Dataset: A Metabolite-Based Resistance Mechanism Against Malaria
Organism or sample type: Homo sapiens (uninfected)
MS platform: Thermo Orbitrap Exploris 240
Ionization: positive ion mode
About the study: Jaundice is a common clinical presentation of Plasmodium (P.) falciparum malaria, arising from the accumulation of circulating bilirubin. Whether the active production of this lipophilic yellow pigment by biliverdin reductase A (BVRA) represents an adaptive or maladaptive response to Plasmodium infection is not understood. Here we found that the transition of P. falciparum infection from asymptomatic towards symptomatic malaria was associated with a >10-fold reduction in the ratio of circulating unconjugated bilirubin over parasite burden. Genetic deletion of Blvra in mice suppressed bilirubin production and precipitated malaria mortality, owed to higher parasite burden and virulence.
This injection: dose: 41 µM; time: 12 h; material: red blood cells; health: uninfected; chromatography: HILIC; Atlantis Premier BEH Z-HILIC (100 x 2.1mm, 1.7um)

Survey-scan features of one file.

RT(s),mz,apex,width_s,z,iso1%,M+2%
579,162.0758,1.5e5,167,-,-,-
579,283.1124,1.2e5,12,-,-,-
579,239.1254,4.9e5,9,-,-,-
579,531.1185,2.5e5,9,-,-,-
579,191.1023,2.4e5,6,-,-,-
579,532.1111,1.6e5,10,-,-,-
579,429.2004,1.3e5,7,-,-,-
579,741.2802,1.2e5,5,-,-,-
580,845.8429,5.9e5,8,1,30,-
580,239.0551,4.7e5,7,-,-,-
580,864.8209,3.2e5,10,2,158,-
580,521.2409,3.1e5,12,-,-,-
580,285.1386,3.1e5,15,-,-,-
580,856.3322,2.3e5,11,2,70,-
580,522.2616,1.7e5,12,-,-,-
580,74.0599,1.6e5,7,-,-,-
580,60.0275,1.1e5,10,-,-,-
580,847.3420,1.1e5,6,-,-,-
581,745.7722,5.3e5,11,2,80,-
581,132.1017,5.2e5,77,-,-,-
581,83.0602,2.3e5,29,-,-,-
581,541.1142,2.0e5,10,-,-,-
582,79.4785,4.7e5,8,-,-,-
582,99.0910,3.9e5,8,-,-,-
582,768.2131,3.8e5,9,1,40,-
582,539.1172,3.4e5,11,-,-,-
582,501.1914,2.8e5,14,-,-,-
582,99.0897,2.5e5,7,-,-,-
582,119.3018,2.3e5,8,-,-,-
582,152.0365,2.3e5,9,-,-,-
582,481.1951,2.3e5,8,-,-,-
582,221.0949,1.8e5,9,-,-,-
582,777.2143,1.5e5,6,-,-,-
583,834.3509,6.3e5,8,2,142,-
583,265.1018,4.4e5,13,-,-,-
583,286.1592,3.3e5,13,-,-,-
583,854.8291,3.1e5,7,-,-,-
583,726.2918,2.7e5,4,-,-,-
583,242.0982,2.6e5,10,-,-,-
583,759.3394,2.0e5,10,-,-,-
583,237.0902,1.9e5,9,-,-,-
583,81.9766,1.4e5,7,-,-,-
583,333.0435,1.4e5,14,-,-,-
583,297.0207,1.2e5,13,-,-,-
584,503.2003,4.4e5,11,-,-,-
584,312.1947,4.4e5,15,-,-,-
584,477.2327,2.8e5,7,-,-,-
584,296.0228,1.3e5,14,-,-,-
584,761.3623,1.2e5,11,-,-,-
584,83.6958,9.7e4,8,-,-,-
585,239.1274,4.7e5,5,-,-,-
585,872.3068,2.0e5,10,-,-,-
585,131.1177,1.8e5,18,-,-,-
585,538.1176,1.4e5,10,-,-,-
585,285.1615,9.5e4,14,-,-,-
586,748.2742,2.1e5,13,-,-,-
586,753.7590,1.9e5,10,-,-,-
586,146.0810,1.0e5,114,-,-,-
587,521.1676,5.0e5,4,-,-,-
587,759.2660,4.3e5,4,-,-,-
587,537.1415,2.3e5,4,-,-,-
587,298.1616,1.4e5,5,-,-,-
587,370.1749,1.4e5,14,-,-,-
587,261.1305,1.3e5,6,-,-,-
587,263.0917,1.3e5,4,-,-,-
587,247.1283,1.3e5,5,-,-,-
587,210.1962,1.1e5,137,-,-,-
587,616.1755,9.9e4,18,-,-,-
588,88.0755,2.5e5,11,-,-,-
588,132.0765,1.8e5,6,-,-,-
589,299.0433,3.5e5,5,-,-,-
589,406.1315,1.1e5,7,-,-,-
589,315.0174,7.8e4,6,-,-,-
589,482.4044,6.6e4,248,-,-,-
589,494.8109,6.4e4,13,-,-,-
589,176.1279,6.3e4,18,-,-,-
590,280.1874,1.8e5,9,-,-,-
590,230.0785,9.6e4,6,-,-,-
590,192.1228,6.7e4,37,-,-,-
591,72.0806,2.8e5,10,-,-,-
591,154.1336,2.1e5,6,-,-,-
591,69.0446,8.0e4,123,-,-,-
591,102.1275,2.3e5,81,1,10,-
592,368.2192,1.2e5,8,1,21,-
593,130.0496,6.2e5,3,-,-,-
593,118.0860,5.0e5,13,-,-,-
593,146.1650,3.3e5,17,-,-,-
593,129.1020,2.3e5,45,-,-,-
593,417.2215,1.2e5,6,-,-,-
593,257.1717,6.2e4,8,-,-,-
594,194.1172,4.5e5,26,-,-,-
594,203.2227,4.4e5,36,1,13,-
594,247.1083,3.8e5,16,1,9,-
594,76.0391,3.7e5,12,-,-,-
594,72.0807,2.5e5,10,-,-,-
594,95.0601,7.4e4,9,-,-,-
595,113.1071,4.2e5,18,-,-,-
595,154.1336,3.8e5,11,1,9,-
595,395.2395,7.7e4,10,-,-,-
596,162.1122,1.9e5,20,1,13,-
596,256.1752,1.4e5,293,-,-,-
596,375.0652,8.4e4,12,-,-,-
596,472.2395,8.3e4,8,1,23,-
597,147.0783,4.7e5,4,-,-,-
597,198.1269,2.5e5,5,-,-,-
597,147.0807,2.1e5,4,-,-,-
597,198.1303,1.4e5,6,-,-,-
598,359.0908,1.7e5,12,1,12,-
598,349.0647,1.0e5,11,-,-,-
598,245.0202,6.9e4,12,-,-,-
599,147.0722,2.4e5,7,-,-,-
599,385.1746,2.1e5,7,1,12,-
599,346.0564,1.5e5,10,-,-,-
599,245.9930,1.4e5,10,-,-,-
599,682.1579,1.1e5,9,-,-,-
599,147.0710,9.6e4,9,-,-,-
599,262.1282,8.9e4,8,-,-,-
599,270.1921,8.3e4,12,-,-,-
599,527.1416,8.2e4,12,-,-,-
599,109.0758,6.4e4,10,-,-,-
600,225.1264,3.8e5,11,1,9,-
600,101.0707,2.6e5,8,-,-,-
600,151.0475,1.9e5,8,-,-,-
600,371.0466,1.4e5,10,-,-,-
600,167.0214,1.3e5,8,-,-,-
600,496.1310,8.5e4,6,1,43,-
601,492.1254,2.3e5,8,1,16,-
601,148.0732,2.3e5,8,-,-,-
601,315.1271,2.3e5,7,1,13,-
601,514.1072,2.1e5,8,1,13,-
601,152.0315,2.0e5,7,-,-,-
601,337.1090,1.7e5,8,1,13,-
601,372.0442,1.2e5,10,-,-,-
601,477.1609,1.2e5,7,1,21,-
601,495.1336,1.1e5,7,-,-,-
601,293.0838,8.5e4,8,-,-,-
601,153.0656,8.5e4,7,-,-,-
601,331.0920,8.2e4,10,-,-,-
601,173.0781,6.6e4,57,-,-,-
601,293.1451,6.6e4,6,-,-,-
602,207.0139,2.6e5,13,1,7,9
602,252.1438,1.9e5,11,-,-,-
602,198.1186,1.1e5,3,-,-,-
602,350.0625,9.5e4,10,-,-,-
602,505.1597,8.0e4,10,-,-,-
602,503.1733,6.5e4,9,-,-,-
602,244.0223,6.3e4,12,-,-,-
605,118.0860,5.1e5,14,-,-,-
606,184.1805,2.6e5,31,-,-,-
606,117.1384,8.9e4,190,-,-,-
607,133.0605,6.3e5,3,-,-,-
607,171.1489,2.3e5,12,-,-,-
610,177.0243,3.3e5,5,1,6,-
611,146.1649,3.1e5,9,-,-,-
612,191.1387,1.8e5,10,1,10,-
612,192.9983,1.7e5,10,-,-,-
613,177.0243,3.8e5,6,1,5,-
613,87.0551,2.3e5,7,-,-,-
613,331.0596,9.2e4,7,-,-,-
613,318.0251,8.9e4,6,-,-,-
614,284.1060,1.5e5,7,-,-,-
614,171.0164,7.3e4,5,-,-,-
614,155.0425,6.8e4,6,-,-,-
615,146.1649,3.2e5,15,-,-,-
615,72.0807,2.8e5,100,-,-,-
615,102.1275,2.4e5,119,-,-,-
615,247.1083,2.1e5,7,1,12,-
615,199.1205,9.3e4,8,-,-,-
615,252.1438,8.5e4,8,-,-,-
615,88.0391,7.0e4,9,-,-,-
615,434.1267,6.8e4,5,-,-,-
616,263.0822,6.2e5,7,1,7,4
616,194.1172,4.2e5,41,-,-,-
616,110.0568,1.4e5,6,-,-,-
617,60.0443,1.5e5,19,-,-,-
618,139.1228,3.0e5,164,-,-,-
620,157.1333,1.0e5,237,-,-,-
621,75.0996,6.1e5,21,-,-,-
621,113.1071,4.5e5,108,-,-,-
621,115.1228,4.4e5,112,-,-,-
621,182.1649,2.0e5,138,-,-,-
621,114.0911,1.5e5,236,-,-,-
621,143.1541,1.0e5,181,-,-,-
621,112.0948,8.7e4,128,-,-,-
621,159.1489,6.5e4,187,-,-,-
622,184.1805,2.7e5,162,-,-,-
622,88.0755,2.5e5,95,-,-,-
625,144.1381,7.4e4,121,-,-,-
628,195.1544,1.2e5,8,-,-,-
633,116.1068,1.0e5,219,-,-,-
635,114.0660,4.2e5,15,-,-,-
637,255.1006,3.7e5,7,1,8,4
638,323.1444,3.3e5,8,1,12,-
638,344.0906,9.1e4,8,1,16,-
639,230.1132,5.9e5,8,1,9,-
642,195.0795,5.9e5,7,1,8,4
644,314.0841,1.3e5,7,1,15,-
644,292.1023,1.1e5,7,1,14,-
645,274.0918,5.5e5,7,1,12,-
645,375.2232,3.1e5,8,1,16,-
